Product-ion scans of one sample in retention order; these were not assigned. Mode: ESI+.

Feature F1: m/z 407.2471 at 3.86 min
(105.0760 0.155)
(167.0748 0.127)
(187.1192 0.095)
(233.1319 0.145)
(251.1415 1.000)
(252.1440 0.114)
(257.0556 0.102)
(265.1588 0.172)
(293.1574 0.297)
(389.2177 0.171)

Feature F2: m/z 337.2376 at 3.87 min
(104.0670 0.241)
(105.0762 0.401)
(125.9474 0.241)
(133.1137 0.241)
(145.0753 0.380)
(156.1111 0.241)
(175.1214 0.270)
(217.1419 0.270)
(335.2043 1.000)
(335.2397 0.312)

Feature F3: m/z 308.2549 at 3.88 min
(94.0724 0.183)
(122.0672 0.879)
(123.0750 0.437)
(134.0692 0.173)
(136.0848 0.887)
(137.0905 0.194)
(179.1405 0.354)
(192.1499 0.557)
(262.2346 0.271)
(290.2311 1.000)

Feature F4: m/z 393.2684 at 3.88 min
(107.0889 0.206)
(131.0932 0.234)
(145.1113 0.226)
(167.0838 0.242)
(171.1232 0.242)
(205.1389 0.201)
(333.1971 0.211)
(373.2078 0.216)
(375.2362 0.645)
(391.2358 1.000)

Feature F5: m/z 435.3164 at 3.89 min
(117.0752 0.590)
(121.0331 0.664)
(145.1130 0.701)
(147.0889 0.784)
(147.1292 0.657)
(163.1221 0.612)
(207.1089 0.657)
(417.2532 0.716)
(433.2676 1.000)
(433.2824 0.866)

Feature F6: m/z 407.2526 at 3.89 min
(103.0625 0.415)
(119.0946 0.463)
(121.0747 0.419)
(123.0542 0.411)
(133.0757 0.424)
(135.0873 0.354)
(249.1221 0.349)
(251.1419 1.000)
(404.2437 0.363)
(405.2462 0.865)

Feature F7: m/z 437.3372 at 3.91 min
(105.0667 0.172)
(139.0727 0.134)
(209.1406 0.139)
(233.1557 0.176)
(250.1130 0.134)
(377.2332 0.144)
(419.2361 0.198)
(434.2613 0.144)
(435.2346 1.000)
(435.2711 0.977)

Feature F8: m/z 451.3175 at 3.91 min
(119.0830 0.280)
(125.0949 0.271)
(227.1345 0.306)
(251.1217 0.311)
(267.1569 0.286)
(279.1568 0.274)
(334.1666 0.274)
(391.2122 0.306)
(433.2552 0.600)
(449.2470 1.000)

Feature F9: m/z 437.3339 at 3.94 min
(135.0791 0.153)
(158.0747 0.195)
(175.0772 0.156)
(249.1482 0.179)
(377.2279 0.159)
(378.2232 0.188)
(418.2293 0.153)
(419.2762 0.179)
(435.2369 1.000)
(435.2685 0.714)

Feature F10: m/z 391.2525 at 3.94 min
(94.0717 0.305)
(115.0560 0.390)
(149.0288 0.352)
(175.1193 0.305)
(189.0893 0.333)
(235.0941 0.413)
(251.1304 1.000)
(373.1991 0.460)
(375.2127 0.540)
(389.1931 0.596)

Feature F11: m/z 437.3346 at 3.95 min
(133.1115 0.141)
(137.1073 0.171)
(145.1114 0.175)
(147.0872 0.113)
(307.1310 0.117)
(393.2523 0.122)
(418.2675 0.122)
(419.3100 0.227)
(435.2722 1.000)
(435.3062 0.631)

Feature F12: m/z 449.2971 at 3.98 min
(91.0583 0.497)
(179.0894 0.567)
(201.1435 0.491)
(227.1417 0.608)
(273.1709 0.550)
(277.1651 0.509)
(335.2114 1.000)
(389.2189 0.550)
(433.2902 0.743)
(447.2757 0.866)

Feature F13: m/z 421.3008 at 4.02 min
(145.0984 0.369)
(149.0968 0.232)
(181.0518 0.307)
(188.1228 0.299)
(195.1071 0.227)
(204.0813 0.227)
(251.1584 0.297)
(305.1327 0.289)
(335.1831 0.265)
(419.2385 1.000)

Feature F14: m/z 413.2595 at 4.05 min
(123.0800 0.615)
(145.0641 1.000)
(157.1037 0.541)
(159.0780 0.541)
(165.0939 0.607)
(167.0621 0.593)
(181.0476 0.711)
(197.0775 0.548)
(291.1863 0.511)
(410.2726 0.570)

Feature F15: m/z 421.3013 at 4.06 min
(105.0692 0.274)
(121.1031 0.138)
(123.0825 0.239)
(167.0763 0.156)
(203.0656 0.183)
(245.0730 0.158)
(265.0983 0.152)
(305.1342 0.150)
(349.1990 0.140)
(419.2392 1.000)

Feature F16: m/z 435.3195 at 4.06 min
(153.0944 0.522)
(231.1405 0.465)
(237.1122 0.399)
(251.1616 0.684)
(291.1967 0.518)
(335.1837 0.478)
(417.2621 0.838)
(419.2745 0.825)
(433.2229 1.000)
(433.2527 0.763)

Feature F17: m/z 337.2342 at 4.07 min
(56.9153 0.173)
(146.0757 0.233)
(149.1003 0.403)
(167.0697 0.429)
(209.1239 0.213)
(249.1501 0.196)
(259.1342 0.254)
(291.1588 0.207)
(319.1798 0.196)
(335.1831 1.000)

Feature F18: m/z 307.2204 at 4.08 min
(95.0516 0.635)
(107.9987 0.694)
(115.0517 0.612)
(119.0823 0.682)
(143.0822 0.612)
(150.0999 0.682)
(280.3422 0.647)
(284.8785 0.635)
(305.1429 0.623)
(305.1831 1.000)

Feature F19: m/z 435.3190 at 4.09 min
(223.1446 0.249)
(335.2113 1.000)
(336.2184 0.186)
(377.2625 0.291)
(417.2978 0.608)
(418.2988 0.232)
(419.2687 0.193)
(419.3097 0.444)
(433.2620 0.661)
(433.2916 0.578)

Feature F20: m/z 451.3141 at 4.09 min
(165.1038 0.082)
(251.1476 0.093)
(335.2139 1.000)
(336.2142 0.179)
(349.2267 0.123)
(377.2291 0.233)
(393.2573 0.182)
(433.2981 0.139)
(434.3080 0.067)
(449.2856 0.275)

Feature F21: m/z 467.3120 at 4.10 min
(189.1431 0.144)
(233.1345 0.151)
(251.1488 1.000)
(252.1527 0.285)
(293.1637 0.271)
(307.1535 0.143)
(309.1878 0.187)
(351.2110 0.263)
(410.2722 0.146)
(465.3130 0.495)

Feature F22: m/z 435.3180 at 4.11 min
(123.0708 0.316)
(125.1170 0.244)
(145.1260 0.280)
(191.1467 0.274)
(251.1728 0.562)
(335.2492 1.000)
(377.3044 0.671)
(417.3390 0.734)
(419.3586 0.476)
(433.3350 0.884)

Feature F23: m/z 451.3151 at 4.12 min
(165.1209 0.141)
(251.1778 0.233)
(291.2145 0.129)
(309.2302 0.238)
(318.2321 0.130)
(335.2491 1.000)
(336.2490 0.236)
(393.3006 0.298)
(433.3408 0.226)
(449.3393 0.325)

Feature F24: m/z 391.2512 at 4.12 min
(105.0897 0.538)
(143.1150 0.625)
(145.1244 0.569)
(183.0795 0.381)
(189.2004 0.369)
(227.1667 0.525)
(373.2691 0.931)
(374.2820 0.431)
(375.2778 0.481)
(389.2685 1.000)

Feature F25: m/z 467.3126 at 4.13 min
(107.1033 0.265)
(191.1403 0.236)
(251.1731 0.662)
(265.1942 0.442)
(275.1746 0.239)
(325.2239 0.252)
(351.2419 0.298)
(409.3216 0.311)
(464.3466 0.362)
(465.3665 1.000)

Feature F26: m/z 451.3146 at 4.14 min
(251.1526 0.313)
(309.2004 0.256)
(335.2173 0.652)
(336.2224 0.254)
(349.2348 0.120)
(377.2304 0.133)
(393.2679 0.252)
(433.3030 0.228)
(449.3005 0.284)
(451.3138 1.000)

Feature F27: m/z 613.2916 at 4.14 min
(103.0671 0.253)
(163.0890 0.314)
(167.0891 0.965)
(181.0701 0.759)
(182.0715 0.274)
(191.0899 1.000)
(237.1140 0.253)
(323.1259 0.309)
(325.1440 0.272)
(377.2325 0.274)

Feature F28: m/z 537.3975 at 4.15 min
(119.0985 0.078)
(137.1126 0.077)
(267.1477 0.097)
(335.2158 0.106)
(379.2503 0.073)
(393.2327 0.069)
(517.3660 0.180)
(534.3643 0.077)
(535.3768 0.615)
(537.3951 1.000)

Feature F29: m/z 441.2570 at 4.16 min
(107.0822 0.311)
(109.0650 0.268)
(125.0607 0.288)
(157.0887 0.233)
(171.1087 0.228)
(211.0962 0.280)
(238.1094 0.196)
(253.1038 0.308)
(261.1099 1.000)
(438.2452 0.285)

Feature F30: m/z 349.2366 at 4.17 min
(105.0742 0.571)
(111.0777 0.395)
(119.0854 0.633)
(141.0675 0.619)
(153.0294 0.429)
(225.9041 0.435)
(251.1292 1.000)
(271.3002 0.422)
(333.2061 0.551)
(347.1829 0.966)

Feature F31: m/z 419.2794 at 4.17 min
(121.0681 0.208)
(123.0450 0.314)
(125.0993 0.296)
(171.1023 1.000)
(213.1129 0.745)
(227.1294 0.741)
(231.1253 0.233)
(245.1393 0.481)
(286.1261 0.583)
(319.1547 0.337)

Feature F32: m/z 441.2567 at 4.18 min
(97.0375 0.259)
(105.0720 0.346)
(123.0438 0.276)
(149.1020 0.308)
(151.0395 0.576)
(155.0798 0.321)
(231.1317 0.346)
(245.1237 0.346)
(261.1091 1.000)
(262.1118 0.263)

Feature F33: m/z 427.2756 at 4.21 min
(105.0690 0.661)
(119.0884 0.424)
(159.1162 0.366)
(171.1050 0.607)
(211.0950 1.000)
(217.1425 0.455)
(227.1285 0.353)
(261.1165 0.379)
(267.1218 0.411)
(425.2449 0.464)

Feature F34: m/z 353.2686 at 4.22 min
(99.0380 0.134)
(121.1039 0.137)
(125.0581 0.167)
(138.0561 0.152)
(159.0816 0.139)
(175.0802 0.137)
(194.1630 0.152)
(275.1626 0.142)
(333.2095 0.165)
(351.2154 1.000)

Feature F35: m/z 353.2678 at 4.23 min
(90.8665 0.192)
(99.0436 0.180)
(105.0943 0.177)
(119.0875 0.302)
(121.1000 0.253)
(125.0600 0.235)
(129.0715 0.259)
(209.1218 0.250)
(333.2095 0.262)
(351.2135 1.000)

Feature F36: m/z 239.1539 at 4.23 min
(75.0665 0.040)
(91.0560 0.045)
(99.0617 0.036)
(105.0334 1.000)
(106.0370 0.106)
(123.0512 0.042)
(133.0956 0.034)
(163.0747 0.217)
(164.0800 0.103)
(171.0306 0.039)

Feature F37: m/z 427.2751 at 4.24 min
(113.0598 0.733)
(123.0811 1.000)
(211.0902 0.560)
(212.1000 0.600)
(217.1478 0.486)
(227.1282 0.493)
(261.1091 0.547)
(267.1167 0.506)
(275.1278 0.520)
(425.2503 0.780)

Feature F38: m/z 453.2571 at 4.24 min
(105.0678 0.164)
(125.0959 0.162)
(137.0950 0.187)
(145.1017 0.186)
(161.1008 0.182)
(235.0900 0.207)
(249.1365 0.159)
(309.1663 0.164)
(433.2521 0.160)
(451.2651 1.000)

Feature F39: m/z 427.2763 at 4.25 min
(107.0488 0.708)
(123.0791 1.000)
(125.0970 0.833)
(145.1028 0.683)
(151.0412 0.800)
(171.1216 0.950)
(205.1309 0.642)
(258.1159 0.666)
(261.1145 0.592)
(425.2500 0.650)

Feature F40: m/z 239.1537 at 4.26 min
(93.0730 0.088)
(93.9171 0.085)
(105.0339 1.000)
(106.0360 0.122)
(115.0582 0.102)
(119.0900 0.082)
(123.0463 0.094)
(123.1210 0.087)
(163.0747 0.169)
(170.0544 0.082)

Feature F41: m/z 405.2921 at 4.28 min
(107.0854 0.402)
(109.1008 0.369)
(165.1295 0.390)
(171.1004 0.534)
(227.1299 0.466)
(245.1382 1.000)
(291.1551 0.361)
(345.2038 0.438)
(349.2059 0.361)
(403.2146 0.397)

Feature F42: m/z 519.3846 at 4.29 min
(107.0481 0.471)
(125.0623 0.325)
(133.1004 0.295)
(137.0636 0.318)
(223.1094 0.315)
(280.1659 0.344)
(501.2925 0.305)
(502.3195 0.399)
(503.2945 0.347)
(517.2780 1.000)

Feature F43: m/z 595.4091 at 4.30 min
(149.1059 0.417)
(167.0792 0.460)
(267.1753 0.473)
(335.2058 0.460)
(365.2141 0.388)
(379.2332 0.823)
(437.2881 0.426)
(479.2926 0.628)
(535.3508 0.417)
(593.3823 1.000)

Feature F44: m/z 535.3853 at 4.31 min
(265.1541 0.195)
(295.1724 0.185)
(319.1738 0.181)
(393.2179 0.270)
(435.2599 0.210)
(437.2791 0.212)
(517.3492 0.356)
(518.3463 0.187)
(519.3643 0.400)
(533.3414 1.000)

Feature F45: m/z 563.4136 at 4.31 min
(167.1167 0.163)
(207.0801 0.161)
(279.1754 0.191)
(335.1935 0.202)
(350.2095 0.161)
(363.2343 0.187)
(447.3054 0.252)
(463.2918 0.161)
(547.3183 0.191)
(561.3737 1.000)

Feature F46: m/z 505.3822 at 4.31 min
(149.0714 0.286)
(165.0980 0.405)
(184.0786 0.286)
(249.1273 0.280)
(249.1655 0.326)
(251.1703 0.306)
(267.1766 0.612)
(387.2416 0.408)
(487.2863 0.447)
(503.3278 1.000)

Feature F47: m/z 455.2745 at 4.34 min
(97.1044 0.154)
(105.0772 0.163)
(125.1021 0.264)
(153.0288 0.192)
(171.1122 0.324)
(211.1052 0.719)
(245.1523 0.379)
(267.1354 1.000)
(452.2970 0.219)
(453.3069 0.189)

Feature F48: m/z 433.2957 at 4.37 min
(97.1005 0.150)
(107.0848 0.130)
(125.0973 0.211)
(171.1004 0.563)
(227.1289 1.000)
(228.1301 0.190)
(245.1389 0.449)
(246.1404 0.110)
(397.2255 0.145)
(415.2326 0.130)

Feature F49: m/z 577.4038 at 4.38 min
(249.1488 0.333)
(307.1448 0.285)
(363.2065 0.341)
(393.2238 0.372)
(463.2647 0.290)
(506.2830 0.316)
(521.3078 0.290)
(559.3241 0.493)
(561.3400 0.527)
(575.3143 1.000)

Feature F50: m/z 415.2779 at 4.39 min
(97.1006 0.380)
(105.0711 0.239)
(107.0843 0.620)
(117.0666 0.263)
(125.0943 0.330)
(161.0540 0.226)
(171.1026 1.000)
(172.1073 0.247)
(227.1286 0.606)
(347.7980 0.226)

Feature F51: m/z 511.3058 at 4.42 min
(99.0473 0.418)
(105.0696 0.590)
(107.0851 0.489)
(125.0955 0.581)
(135.0855 0.410)
(189.1227 0.405)
(267.1199 0.484)
(369.2024 0.423)
(435.2755 0.423)
(509.3117 1.000)

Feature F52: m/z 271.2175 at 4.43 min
(97.9663 0.719)
(103.0537 0.735)
(133.0875 0.687)
(135.0423 0.859)
(143.0871 0.687)
(152.0040 0.891)
(155.0543 0.859)
(169.1143 0.719)
(173.0652 0.687)
(197.0832 1.000)

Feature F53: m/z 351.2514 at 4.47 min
(105.0818 0.579)
(141.0879 0.441)
(147.1587 0.362)
(153.0570 0.375)
(185.1520 0.382)
(215.1033 0.395)
(258.1417 0.434)
(332.2319 0.388)
(333.4146 0.408)
(349.2324 1.000)

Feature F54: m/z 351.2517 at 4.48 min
(105.0780 0.613)
(123.0555 0.538)
(151.1296 0.356)
(160.1317 0.407)
(163.1174 0.413)
(180.1265 0.394)
(218.2151 0.388)
(250.1658 0.362)
(331.2146 0.394)
(349.2317 1.000)

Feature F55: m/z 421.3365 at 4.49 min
(193.1388 0.131)
(235.1502 0.209)
(261.1710 0.141)
(361.2662 0.270)
(362.2786 0.141)
(376.2546 0.125)
(403.3168 0.385)
(419.2403 0.157)
(419.2822 1.000)
(419.3150 0.449)

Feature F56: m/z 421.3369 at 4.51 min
(135.0192 0.147)
(137.0579 0.221)
(143.0872 0.165)
(167.0730 0.194)
(239.1481 0.169)
(351.3114 0.152)
(361.2364 0.361)
(362.2372 0.295)
(403.2834 0.521)
(419.2379 1.000)

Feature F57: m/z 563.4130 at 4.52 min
(167.0683 0.134)
(251.1221 0.209)
(279.1612 0.206)
(293.1716 0.163)
(333.1592 0.134)
(363.2171 0.133)
(447.2695 0.149)
(449.2874 0.166)
(545.3410 0.163)
(561.3354 1.000)

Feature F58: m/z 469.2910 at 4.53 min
(107.0859 0.938)
(109.0664 0.748)
(123.0828 1.000)
(126.0945 0.748)
(145.1027 0.819)
(175.1460 0.819)
(183.1027 0.866)
(281.1453 0.741)
(467.2162 0.843)
(467.2489 0.741)

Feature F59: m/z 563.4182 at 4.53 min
(145.1083 0.152)
(207.0972 0.179)
(251.1275 0.335)
(279.1565 0.245)
(291.1601 0.153)
(363.2138 0.378)
(445.2540 0.166)
(449.2840 0.248)
(547.3657 0.181)
(561.3409 1.000)

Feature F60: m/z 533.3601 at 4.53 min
(191.1081 0.750)
(261.1123 0.492)
(277.1740 0.451)
(309.1617 0.473)
(333.2045 0.477)
(335.1831 0.481)
(379.2081 0.572)
(419.2409 0.663)
(515.2840 0.485)
(531.2915 1.000)

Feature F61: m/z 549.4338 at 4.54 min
(121.0660 0.188)
(165.0878 0.185)
(193.1184 0.183)
(225.1134 0.196)
(249.1473 0.193)
(279.1570 0.171)
(293.1724 0.234)
(335.1830 0.740)
(336.1843 0.222)
(547.3572 1.000)

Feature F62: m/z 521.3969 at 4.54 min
(119.0869 0.110)
(135.0828 0.144)
(157.1019 0.140)
(249.1425 0.283)
(251.1301 0.149)
(267.1615 0.125)
(293.1765 0.129)
(431.2533 0.112)
(461.2978 0.132)
(519.3282 1.000)

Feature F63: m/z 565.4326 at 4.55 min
(145.1012 0.064)
(251.1242 0.131)
(252.1268 0.069)
(307.1855 0.066)
(447.2708 0.141)
(449.2857 0.102)
(505.3152 0.065)
(547.3540 0.102)
(548.3616 0.076)
(563.3568 1.000)

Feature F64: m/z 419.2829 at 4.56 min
(181.0469 0.414)
(227.1277 0.437)
(240.2308 0.414)
(337.8061 0.402)
(361.2378 0.500)
(361.2881 0.500)
(373.2039 0.454)
(401.2724 0.448)
(403.2822 0.563)
(417.2647 1.000)

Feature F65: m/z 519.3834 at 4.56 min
(145.1053 0.201)
(191.1037 0.200)
(249.1415 0.323)
(361.2031 0.252)
(376.2565 0.180)
(405.2167 0.278)
(419.2487 0.254)
(420.2389 0.186)
(501.3105 0.246)
(517.3041 1.000)

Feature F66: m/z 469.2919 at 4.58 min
(123.0782 0.960)
(135.0768 0.794)
(157.1030 1.000)
(191.1449 0.676)
(209.1262 0.853)
(227.1271 0.892)
(279.0718 0.637)
(466.2917 0.755)
(467.2564 0.823)
(467.3030 0.921)

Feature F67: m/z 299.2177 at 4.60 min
(95.0851 0.111)
(109.1030 0.117)
(149.1465 0.109)
(153.0795 0.115)
(165.1118 0.133)
(179.1102 0.109)
(183.1782 0.163)
(213.1536 0.117)
(240.2317 1.000)
(241.2363 0.133)

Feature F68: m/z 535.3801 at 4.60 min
(109.0647 0.254)
(184.0720 0.832)
(335.1819 0.316)
(393.2232 0.524)
(401.2267 0.238)
(419.2401 1.000)
(420.2402 0.260)
(477.2794 0.401)
(478.2777 0.318)
(533.3103 0.977)

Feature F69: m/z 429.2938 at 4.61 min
(105.0690 1.000)
(116.0565 0.800)
(134.0826 0.746)
(142.0945 0.800)
(163.0206 0.787)
(206.0535 0.800)
(216.0979 0.827)
(235.1119 0.827)
(259.1434 0.920)
(310.2112 0.773)

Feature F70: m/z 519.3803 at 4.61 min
(131.0840 0.190)
(175.0726 0.196)
(335.1827 0.353)
(363.2166 0.244)
(379.2148 0.238)
(431.2661 0.292)
(501.3112 0.376)
(503.2712 0.205)
(503.3269 0.297)
(517.3062 1.000)

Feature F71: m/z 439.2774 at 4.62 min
(133.0991 0.256)
(147.1305 0.308)
(163.1071 0.263)
(171.1023 0.269)
(211.0961 0.250)
(251.1206 0.250)
(265.1402 0.266)
(337.2032 0.356)
(436.2759 1.000)
(437.2703 0.558)

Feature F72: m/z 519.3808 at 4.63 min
(107.0881 0.244)
(133.1013 0.225)
(149.0961 0.209)
(333.1681 0.232)
(335.1872 0.370)
(419.2336 0.243)
(459.2743 0.244)
(461.2545 0.204)
(501.3226 0.318)
(517.3099 1.000)

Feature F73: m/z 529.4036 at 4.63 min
(107.0821 0.619)
(109.0657 0.639)
(128.0602 0.619)
(184.0746 0.865)
(213.1081 0.613)
(227.0699 0.633)
(261.1078 0.884)
(377.2097 0.626)
(471.2485 0.652)
(527.2336 1.000)

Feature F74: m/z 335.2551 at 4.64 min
(129.0739 0.358)
(147.1065 0.339)
(149.1054 0.327)
(157.0952 0.582)
(165.0685 0.364)
(195.0974 0.406)
(259.1219 0.352)
(317.2046 0.430)
(319.2142 0.479)
(333.2038 1.000)

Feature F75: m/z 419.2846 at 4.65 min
(59.9354 0.300)
(105.0700 0.338)
(121.0995 0.365)
(211.0941 0.399)
(227.1285 0.369)
(233.1161 0.855)
(245.1397 0.258)
(361.2433 0.308)
(375.2622 0.300)
(417.2537 1.000)

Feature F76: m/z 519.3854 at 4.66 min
(105.0710 0.171)
(123.0417 0.179)
(147.1234 0.155)
(151.0747 0.173)
(211.1112 0.161)
(249.1431 0.158)
(251.1308 0.232)
(501.3214 0.400)
(503.3394 0.191)
(517.3074 1.000)

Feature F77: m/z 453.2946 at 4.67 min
(109.0632 0.255)
(131.0852 0.265)
(133.1028 0.250)
(135.0807 0.202)
(181.1253 0.263)
(209.1126 0.285)
(227.1263 0.245)
(246.1422 0.230)
(391.2425 0.212)
(451.2642 1.000)

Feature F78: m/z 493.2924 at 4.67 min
(99.0449 0.378)
(135.0826 0.363)
(145.0987 0.371)
(209.1142 0.324)
(231.1303 0.324)
(249.1087 0.741)
(305.1373 0.968)
(371.2320 0.352)
(491.2921 0.960)
(493.2937 1.000)

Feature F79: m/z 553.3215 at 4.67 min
(107.0834 0.277)
(317.0815 1.000)
(335.1822 0.479)
(377.1895 0.336)
(393.2272 0.333)
(550.3109 0.314)
(550.3709 0.491)
(551.3198 0.574)
(551.3660 0.560)
(553.3222 0.280)

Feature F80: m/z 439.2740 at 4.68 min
(95.0518 0.614)
(105.0683 0.607)
(119.0887 0.621)
(135.0816 1.000)
(167.1007 0.517)
(199.1433 0.621)
(205.0542 0.545)
(319.1820 0.545)
(436.2792 0.662)
(437.2200 0.572)

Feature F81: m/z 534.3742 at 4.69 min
(125.0005 0.308)
(166.0605 0.293)
(184.0737 1.000)
(309.1678 0.246)
(393.2262 0.297)
(419.2347 0.313)
(477.2837 0.242)
(517.3074 0.365)
(531.2853 0.277)
(532.2996 0.266)

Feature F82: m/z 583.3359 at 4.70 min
(147.1127 0.498)
(395.1598 0.612)
(395.1820 0.581)
(437.2171 0.554)
(438.2549 0.549)
(464.2721 0.523)
(580.3531 1.000)
(581.3119 0.518)
(581.3632 0.808)
(583.3414 0.907)

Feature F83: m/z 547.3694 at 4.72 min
(171.1026 0.362)
(194.1262 0.329)
(213.1149 0.506)
(245.1428 0.371)
(247.1322 0.360)
(277.1737 0.379)
(279.1613 0.312)
(335.1891 0.410)
(387.2059 0.318)
(545.3432 1.000)

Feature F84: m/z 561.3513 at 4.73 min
(191.1041 0.266)
(223.1358 0.232)
(277.1732 0.264)
(321.1574 0.251)
(363.2148 0.309)
(403.2452 0.238)
(447.2736 0.313)
(505.3086 0.247)
(545.3458 0.264)
(559.3211 1.000)

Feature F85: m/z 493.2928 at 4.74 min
(123.1180 0.381)
(133.1043 0.461)
(139.0488 0.352)
(171.1206 0.370)
(173.1350 0.333)
(200.1663 0.425)
(223.1321 0.443)
(235.1319 0.344)
(247.1319 0.366)
(491.2900 1.000)

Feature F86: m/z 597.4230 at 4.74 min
(123.0873 0.394)
(133.1017 0.348)
(152.0745 0.398)
(193.1188 0.360)
(223.1201 0.371)
(353.2310 0.735)
(378.1941 0.371)
(379.2164 0.477)
(409.2568 1.000)
(595.3417 0.636)

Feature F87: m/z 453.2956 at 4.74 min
(103.0559 0.357)
(135.0426 0.314)
(141.0680 0.353)
(147.1189 0.353)
(166.0966 0.368)
(187.1781 0.345)
(283.1550 0.287)
(383.2058 0.419)
(391.2525 0.322)
(451.2698 1.000)

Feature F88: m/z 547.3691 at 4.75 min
(125.0958 0.237)
(163.0735 0.383)
(237.1193 0.244)
(249.1480 0.257)
(331.1369 0.213)
(333.1677 0.259)
(335.1826 0.357)
(431.2770 0.217)
(489.2769 0.248)
(545.3412 1.000)

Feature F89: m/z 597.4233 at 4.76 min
(107.0861 0.348)
(161.0996 0.307)
(207.0697 0.270)
(207.0998 0.295)
(211.0921 0.494)
(227.1323 0.394)
(259.0998 0.326)
(353.2261 0.481)
(379.2090 1.000)
(595.3461 0.963)

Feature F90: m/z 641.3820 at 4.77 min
(95.0868 0.352)
(107.0834 0.367)
(149.0943 0.382)
(184.0741 0.359)
(331.1913 0.573)
(335.2234 0.539)
(347.1798 0.423)
(620.3379 0.457)
(639.3067 1.000)
(639.3683 0.607)

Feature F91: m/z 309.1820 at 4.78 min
(103.0532 0.434)
(115.0566 0.818)
(119.0498 0.559)
(129.0709 0.330)
(131.0485 0.396)
(147.0437 0.997)
(165.0688 0.405)
(178.0780 1.000)
(179.0858 0.641)
(235.0740 0.502)

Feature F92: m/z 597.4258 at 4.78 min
(125.0975 0.745)
(131.0880 0.500)
(165.0905 0.468)
(293.1709 0.591)
(307.1951 0.482)
(377.1817 0.568)
(379.2126 0.813)
(439.2301 0.473)
(594.3461 0.482)
(595.3369 1.000)

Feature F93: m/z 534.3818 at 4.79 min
(147.0812 0.270)
(175.1173 0.251)
(184.0755 1.000)
(277.1802 0.280)
(335.2227 0.322)
(375.2230 0.316)
(393.2298 0.316)
(417.2245 0.320)
(517.3245 0.324)
(531.2966 0.308)

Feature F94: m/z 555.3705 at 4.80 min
(119.0845 0.615)
(149.0974 0.507)
(165.1267 0.765)
(171.1039 0.601)
(175.1506 0.493)
(191.1113 0.549)
(245.1402 1.000)
(361.1949 0.512)
(553.2998 0.605)
(553.3433 0.498)

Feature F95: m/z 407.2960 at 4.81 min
(105.0660 0.173)
(121.0393 1.000)
(121.1005 0.187)
(133.1005 0.116)
(157.0996 0.123)
(191.1572 0.121)
(249.1479 0.159)
(265.1424 0.151)
(389.2434 0.295)
(405.2628 0.211)

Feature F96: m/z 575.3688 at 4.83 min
(97.1000 0.276)
(125.0600 0.263)
(125.0960 0.470)
(153.0905 0.273)
(171.1001 0.525)
(213.1110 0.421)
(227.1266 1.000)
(245.1421 0.409)
(361.1981 0.298)
(391.2087 0.312)

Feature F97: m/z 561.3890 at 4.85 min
(119.0891 0.279)
(125.0970 0.290)
(157.0843 0.555)
(171.1019 0.493)
(213.1134 0.299)
(227.1283 0.464)
(355.2105 0.440)
(373.2191 0.345)
(421.2534 0.279)
(559.3234 1.000)

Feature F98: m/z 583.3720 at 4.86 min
(107.0836 0.482)
(133.1014 0.397)
(171.1014 0.492)
(211.0975 0.417)
(227.1267 0.629)
(395.2035 1.000)
(409.2224 0.629)
(423.2059 0.440)
(581.3228 0.717)
(581.3358 0.775)

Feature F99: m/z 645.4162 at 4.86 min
(111.0797 0.547)
(171.1019 0.677)
(209.1235 0.531)
(227.1251 0.786)
(247.1259 0.510)
(333.2054 0.578)
(335.2245 0.796)
(459.2544 0.698)
(642.3517 0.718)
(643.3692 1.000)

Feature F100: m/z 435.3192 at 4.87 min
(109.0616 0.148)
(133.0982 0.171)
(177.0892 0.188)
(203.1423 0.154)
(217.0807 0.158)
(261.1451 0.150)
(265.1439 0.169)
(353.1776 0.146)
(433.2558 1.000)
(433.3093 0.156)

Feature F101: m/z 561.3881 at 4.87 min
(97.1017 0.341)
(107.0845 0.356)
(125.0952 0.664)
(157.0856 0.797)
(171.1005 0.822)
(213.1095 0.407)
(227.1272 1.000)
(319.1854 0.352)
(447.2685 0.305)
(559.3276 0.620)

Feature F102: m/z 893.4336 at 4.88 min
(117.0319 0.185)
(125.0571 0.149)
(145.0290 0.362)
(161.0960 0.146)
(177.0546 1.000)
(184.0751 0.177)
(222.0711 0.146)
(443.2943 0.157)
(515.2642 0.152)
(890.5494 0.159)

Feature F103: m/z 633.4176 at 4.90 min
(155.1203 0.306)
(171.1205 0.361)
(227.1510 1.000)
(277.2041 0.236)
(333.2379 0.236)
(397.2657 0.358)
(445.2805 0.343)
(631.3981 0.303)
(631.4376 0.249)
(631.4834 0.308)

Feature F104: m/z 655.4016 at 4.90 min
(137.1117 0.205)
(209.1441 0.193)
(211.1151 0.205)
(227.1497 0.356)
(437.2558 0.203)
(467.2759 0.191)
(637.3917 0.245)
(652.4638 0.228)
(653.4191 0.475)
(655.4020 1.000)

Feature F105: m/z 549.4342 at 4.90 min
(147.1296 0.059)
(171.1220 0.069)
(193.1407 0.111)
(227.1556 0.067)
(321.1948 0.057)
(351.2426 0.061)
(533.3572 0.066)
(546.4053 0.072)
(547.4151 0.489)
(549.4313 1.000)

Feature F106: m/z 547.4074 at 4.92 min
(107.0975 0.124)
(125.1088 0.130)
(135.0956 0.149)
(171.1179 0.200)
(227.1527 0.180)
(245.1658 0.120)
(387.2815 0.219)
(531.4214 0.142)
(545.3992 0.388)
(547.4130 1.000)

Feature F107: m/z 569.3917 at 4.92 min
(123.0892 0.151)
(125.1109 0.157)
(227.1524 0.160)
(256.1322 0.135)
(381.2644 0.213)
(409.2602 0.152)
(566.4252 0.154)
(567.3385 0.175)
(567.4077 0.383)
(569.3855 1.000)

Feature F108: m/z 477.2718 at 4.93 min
(99.0553 0.254)
(159.1320 0.180)
(191.1281 0.290)
(317.2057 0.496)
(389.2416 0.189)
(405.2429 0.491)
(431.2585 0.193)
(475.2707 0.210)
(475.3332 0.373)
(477.2700 1.000)

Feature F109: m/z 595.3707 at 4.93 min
(133.1166 0.258)
(163.1309 0.255)
(209.1012 0.277)
(255.2037 0.266)
(277.2030 0.258)
(377.2333 0.378)
(407.2391 0.370)
(407.2779 0.318)
(593.3902 0.924)
(595.3766 1.000)

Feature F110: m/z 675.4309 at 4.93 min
(149.1482 0.502)
(179.1245 0.561)
(184.0940 0.542)
(197.1425 0.512)
(227.1501 1.000)
(375.2210 0.542)
(397.2693 0.571)
(487.2975 0.877)
(657.4365 0.502)
(673.4586 0.862)

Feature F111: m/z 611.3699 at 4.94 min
(171.1029 0.155)
(197.0777 0.215)
(211.0933 0.515)
(213.1124 0.212)
(227.1291 0.365)
(401.2071 0.211)
(423.2013 1.000)
(424.2039 0.345)
(437.2134 0.825)
(609.3092 0.161)

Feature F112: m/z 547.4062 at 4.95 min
(107.0869 0.252)
(171.1048 0.353)
(193.1205 0.328)
(293.2013 0.228)
(333.2082 0.269)
(349.1994 0.201)
(363.2108 0.216)
(429.2556 0.257)
(431.2825 0.211)
(545.3399 1.000)

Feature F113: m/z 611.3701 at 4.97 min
(125.0949 0.314)
(157.0833 0.243)
(211.0938 0.410)
(227.1289 0.365)
(295.1547 0.253)
(423.1993 1.000)
(424.1985 0.242)
(437.2087 0.657)
(609.3290 0.440)
(609.3486 0.363)

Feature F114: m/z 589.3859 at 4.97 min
(125.0976 0.493)
(171.1005 0.450)
(213.1131 0.355)
(227.1275 1.000)
(365.1953 0.296)
(383.2074 0.277)
(397.2207 0.281)
(401.2179 0.466)
(415.2311 0.295)
(587.3648 0.255)

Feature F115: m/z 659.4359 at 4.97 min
(107.0837 0.236)
(125.0966 0.324)
(163.1122 0.294)
(171.1014 0.564)
(209.1158 0.383)
(227.1269 1.000)
(265.1458 0.330)
(435.2291 0.284)
(605.3384 0.258)
(657.3504 0.233)

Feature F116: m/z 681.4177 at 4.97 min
(149.0951 0.330)
(171.0994 0.379)
(184.0719 1.000)
(211.0942 0.523)
(351.2083 0.359)
(493.2383 0.626)
(679.3292 0.494)
(679.3965 0.408)
(679.4095 0.422)
(679.4631 0.497)

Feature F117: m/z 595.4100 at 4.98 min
(135.1178 0.345)
(163.0714 0.455)
(187.1152 0.313)
(219.1048 0.317)
(265.1487 0.349)
(333.2056 0.313)
(351.2110 1.000)
(377.2269 0.363)
(407.2457 0.513)
(593.3530 0.854)

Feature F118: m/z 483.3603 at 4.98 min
(105.0674 0.631)
(113.1064 0.815)
(119.0860 0.554)
(133.0992 0.769)
(155.0864 0.677)
(268.1642 0.623)
(480.2632 1.000)
(481.2513 0.646)
(481.2759 0.684)
(483.3570 0.884)

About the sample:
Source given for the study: LapTop
Mass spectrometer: maXis
Study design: 47 runs from 96-well plate positions, measured on a maXis instrument.
Dataset: LapTop v2
Accession: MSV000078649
